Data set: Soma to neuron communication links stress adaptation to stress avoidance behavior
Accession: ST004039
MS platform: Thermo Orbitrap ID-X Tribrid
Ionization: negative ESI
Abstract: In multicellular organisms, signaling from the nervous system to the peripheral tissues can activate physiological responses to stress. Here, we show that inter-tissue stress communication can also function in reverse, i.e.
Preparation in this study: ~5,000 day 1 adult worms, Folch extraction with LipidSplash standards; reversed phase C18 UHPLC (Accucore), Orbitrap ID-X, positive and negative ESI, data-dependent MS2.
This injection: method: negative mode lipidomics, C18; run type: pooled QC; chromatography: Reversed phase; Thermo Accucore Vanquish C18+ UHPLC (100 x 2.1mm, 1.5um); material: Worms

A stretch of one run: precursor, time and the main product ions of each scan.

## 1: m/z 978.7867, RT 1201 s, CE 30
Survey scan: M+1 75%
mz <- c(122.9861, 265.2173, 279.2338, 305.1045, 568.5547, 978.7905)
intensity <- c(109, 290, 999, 107, 137, 352)

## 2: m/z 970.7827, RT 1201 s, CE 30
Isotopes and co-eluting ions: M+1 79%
mz <- c(122.9384, 173.7991, 183.9633, 241.2159, 255.2326, 269.2491, 296.6770, 331.6977, 608.6117, 970.7955)
intensity <- c(277, 321, 301, 444, 512, 999, 285, 353, 317, 463)

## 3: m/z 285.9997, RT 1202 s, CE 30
mz <- c(59.0138, 225.9789)
intensity <- c(999, 133)

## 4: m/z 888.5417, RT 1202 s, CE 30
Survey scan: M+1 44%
mz <- c(177.1510, 437.8579, 486.0891, 702.2358)
intensity <- c(909, 891, 769, 999)

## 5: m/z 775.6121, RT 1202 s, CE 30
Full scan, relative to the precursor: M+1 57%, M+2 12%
mz <- c(303.2349, 305.2480, 306.2518, 315.9412, 378.2807, 586.6663, 715.5900, 716.5928)
intensity <- c(116, 495, 133, 73, 97, 90, 999, 240)

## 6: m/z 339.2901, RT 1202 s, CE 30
mz <- c(85.1018, 281.0693, 339.2881)
intensity <- c(116, 134, 999)

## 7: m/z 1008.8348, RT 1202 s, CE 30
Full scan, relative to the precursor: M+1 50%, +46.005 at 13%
mz <- c(112.0943, 267.2327, 279.2324, 281.2086, 281.2484, 282.2522, 283.2667, 295.2649, 331.2479, 417.2819, 638.4438, 726.5836, 744.6026, 1008.8296)
intensity <- c(25, 281, 173, 49, 999, 50, 36, 196, 28, 28, 28, 42, 45, 658)

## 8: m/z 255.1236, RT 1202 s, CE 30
mz <- c(255.1625, 255.1994, 255.2327)
intensity <- c(6, 48, 999)

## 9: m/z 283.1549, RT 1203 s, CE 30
mz <- c(283.1901, 283.1970, 283.2642)
intensity <- c(7, 9, 999)

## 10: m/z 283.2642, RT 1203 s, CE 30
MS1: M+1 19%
mz <- c(283.1980, 283.2643, 283.3298, 283.3461)
intensity <- c(8, 999, 6, 7)

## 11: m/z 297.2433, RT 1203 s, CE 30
mz <- c(121.0293, 297.2442)
intensity <- c(59, 999)

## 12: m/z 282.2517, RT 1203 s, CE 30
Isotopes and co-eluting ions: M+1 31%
mz <- c(69.9648, 128.0553, 163.1457, 282.2515)
intensity <- c(65, 70, 68, 999)

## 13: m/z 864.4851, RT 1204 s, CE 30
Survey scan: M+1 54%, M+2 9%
mz <- c(150.6101, 199.6725, 229.5585, 272.1262, 493.7370)
intensity <- c(820, 892, 933, 859, 999)

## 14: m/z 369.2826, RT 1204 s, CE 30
mz <- c(59.0138, 61.9886, 99.0091, 248.8205, 319.8896, 369.2852)
intensity <- c(171, 119, 240, 108, 124, 999)

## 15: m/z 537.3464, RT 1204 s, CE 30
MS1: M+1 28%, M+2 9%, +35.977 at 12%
mz <- c(59.0138, 109.1927, 119.1958, 125.4541, 278.2090, 477.3223)
intensity <- c(997, 277, 308, 289, 294, 999)

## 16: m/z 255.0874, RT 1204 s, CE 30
mz <- c(173.0457)
intensity <- c(999)

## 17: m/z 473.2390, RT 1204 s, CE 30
mz <- c(59.0138, 120.0433, 124.8537, 288.1729, 458.0081)
intensity <- c(999, 203, 202, 230, 208)

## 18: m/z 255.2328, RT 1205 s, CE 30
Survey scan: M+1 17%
mz <- c(255.1615, 255.1996, 255.2328, 255.2876, 255.3030)
intensity <- c(8, 49, 999, 7, 7)

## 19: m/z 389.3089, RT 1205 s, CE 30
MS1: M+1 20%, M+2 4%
mz <- c(59.0138)
intensity <- c(999)

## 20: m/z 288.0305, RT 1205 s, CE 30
mz <- c(59.0138, 185.9631, 203.9728, 227.9731, 228.9798)
intensity <- c(999, 65, 134, 166, 45)

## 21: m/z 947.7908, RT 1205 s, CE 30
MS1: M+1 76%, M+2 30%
mz <- c(131.4390, 131.5121, 134.1766, 314.4416, 577.5532)
intensity <- c(734, 885, 884, 815, 999)

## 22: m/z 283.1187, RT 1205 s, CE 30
mz <- c(282.2505, 283.1984, 283.2642, 283.3467)
intensity <- c(10, 8, 999, 7)

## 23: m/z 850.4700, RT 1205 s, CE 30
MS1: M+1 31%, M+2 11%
mz <- c(137.8517, 187.8071, 209.0108, 255.9375, 480.8035)
intensity <- c(999, 911, 825, 878, 838)

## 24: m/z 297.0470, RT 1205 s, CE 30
mz <- c(218.9693, 253.1818, 297.0462)
intensity <- c(705, 999, 891)

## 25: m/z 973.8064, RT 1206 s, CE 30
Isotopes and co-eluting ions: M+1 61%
mz <- c(104.4681, 112.8028, 713.4913)
intensity <- c(999, 889, 807)

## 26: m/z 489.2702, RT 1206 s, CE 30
mz <- c(59.0139, 86.0656, 90.7586, 120.5265, 149.7056, 162.3066, 181.5099, 233.5040, 272.9785, 287.3906)
intensity <- c(999, 579, 631, 572, 620, 602, 520, 650, 720, 805)

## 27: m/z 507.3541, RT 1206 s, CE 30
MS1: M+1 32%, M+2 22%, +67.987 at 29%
mz <- c(59.0139, 61.9884, 184.7890, 395.2285, 405.2876)
intensity <- c(999, 371, 242, 305, 312)

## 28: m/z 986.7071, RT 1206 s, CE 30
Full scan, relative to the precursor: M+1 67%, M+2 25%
mz <- c(197.1367, 217.8724, 269.2478, 741.7803)
intensity <- c(506, 424, 999, 510)

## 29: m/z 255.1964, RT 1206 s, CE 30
mz <- c(255.1622, 255.1992, 255.2328)
intensity <- c(7, 49, 999)

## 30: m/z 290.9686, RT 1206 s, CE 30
mz <- c(59.0140, 61.9883, 127.0015, 140.8841, 184.9554)
intensity <- c(123, 999, 56, 55, 77)

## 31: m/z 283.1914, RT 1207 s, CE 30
mz <- c(283.1983, 283.2642, 283.3465)
intensity <- c(7, 999, 8)

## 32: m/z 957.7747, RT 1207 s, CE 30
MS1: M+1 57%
mz <- c(113.3572, 531.4848, 821.7208, 890.6686)
intensity <- c(857, 864, 999, 956)

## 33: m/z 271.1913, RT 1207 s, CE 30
mz <- c(59.0140, 87.0088, 183.1036, 187.2153, 227.1300, 271.1940)
intensity <- c(715, 995, 657, 536, 534, 999)

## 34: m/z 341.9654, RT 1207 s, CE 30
mz <- c(59.0142, 68.9956, 112.9855, 158.0799, 325.7862)
intensity <- c(138, 171, 999, 122, 115)

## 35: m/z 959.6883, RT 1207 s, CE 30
mz <- c(100.0879, 205.9884, 237.0101, 323.7911, 348.3037)
intensity <- c(668, 779, 999, 713, 808)

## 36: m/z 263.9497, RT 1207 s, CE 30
mz <- c(83.7726, 85.2943, 180.3902)
intensity <- c(999, 874, 959)

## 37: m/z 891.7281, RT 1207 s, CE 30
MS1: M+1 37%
mz <- c(159.8475, 200.0411, 229.9967, 232.0070)
intensity <- c(848, 999, 994, 859)

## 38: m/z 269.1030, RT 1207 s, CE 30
mz <- c(143.0725)
intensity <- c(999)

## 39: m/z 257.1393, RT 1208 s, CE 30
mz <- c(57.9392, 137.0602, 153.0924, 173.0453, 257.1415)
intensity <- c(357, 383, 415, 578, 999)

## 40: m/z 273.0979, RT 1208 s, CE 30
mz <- c(59.0139, 87.0090, 98.0975, 213.0775, 273.0999)
intensity <- c(999, 579, 259, 792, 616)
